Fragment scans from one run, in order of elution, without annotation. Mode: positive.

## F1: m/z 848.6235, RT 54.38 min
#mass/charge	RelativeIntensity
184.0541	100
566.5348	10
605.8042	16
625.8594	13
665.6251	48
707.7462	27
788.8341	34
789.7372	60
790.7211	34
830.9520	7

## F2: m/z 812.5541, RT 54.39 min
#mass/charge	RelativeIntensity
146.9818	56
184.0733	100
185.0769	6
186.0777	4
207.9981	17
279.2682	16
605.5508	5
607.5085	5
629.4899	52
753.4832	64

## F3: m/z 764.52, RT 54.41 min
#mass/charge	RelativeIntensity
120.9661	10
164.0083	32
184.0732	100
313.2734	2
601.5192	21
623.5020	96
721.4771	19
764.5168	10

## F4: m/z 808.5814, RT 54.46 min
#mass/charge	RelativeIntensity
184.0081	100
624.6331	10
625.5984	4
747.7513	7
748.6287	58
749.5974	18

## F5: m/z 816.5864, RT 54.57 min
#mass/charge	RelativeIntensity
184.0255	100
506.5012	4
550.4614	16
631.7434	10

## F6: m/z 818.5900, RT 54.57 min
#mass/charge	RelativeIntensity
184.0598	100
185.0401	20
186.0073	8
507.5563	3
550.4702	4
551.4940	12
552.4856	8
759.6995	5

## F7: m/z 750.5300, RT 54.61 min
#mass/charge	RelativeIntensity
184.0711	10
185.0679	6
364.3226	75
365.3529	100
366.3629	56
385.3703	24
386.3807	43
387.3650	30
390.3484	10
732.7104	59

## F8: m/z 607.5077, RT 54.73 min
#mass/charge	RelativeIntensity
135.0423	3
173.1123	2
199.1461	3
225.1779	3
265.2997	4
279.3239	100
291.3088	4
293.2810	2
309.3027	5
589.6595	11

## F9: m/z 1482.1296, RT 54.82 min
#mass/charge	RelativeIntensity
716.6835	96
717.7032	76
730.8320	8
731.8130	8
766.7084	97
767.7198	100
780.7175	13
781.7888	12
949.8110	8
1424.2563	9

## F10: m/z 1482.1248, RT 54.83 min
#mass/charge	RelativeIntensity
716.0012	3
716.6891	78
730.7172	11
766.7113	100
780.7258	13
899.7426	5
949.9253	6
1423.2596	5

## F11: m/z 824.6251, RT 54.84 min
#mass/charge	RelativeIntensity
184.0174	100
389.3804	12
440.4076	12
464.4531	35
611.6548	6
639.7433	16
765.6248	14
766.6817	41
792.7137	7
806.7326	9

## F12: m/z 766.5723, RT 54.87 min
#mass/charge	RelativeIntensity
184.0529	100
480.4534	3
526.4789	11
625.7280	10

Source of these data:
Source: Papio anubis
Mass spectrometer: LTQ Orbitrap Velos (Thermo Scientific)
Sample: material: fetal cardiac tissue
Dataset: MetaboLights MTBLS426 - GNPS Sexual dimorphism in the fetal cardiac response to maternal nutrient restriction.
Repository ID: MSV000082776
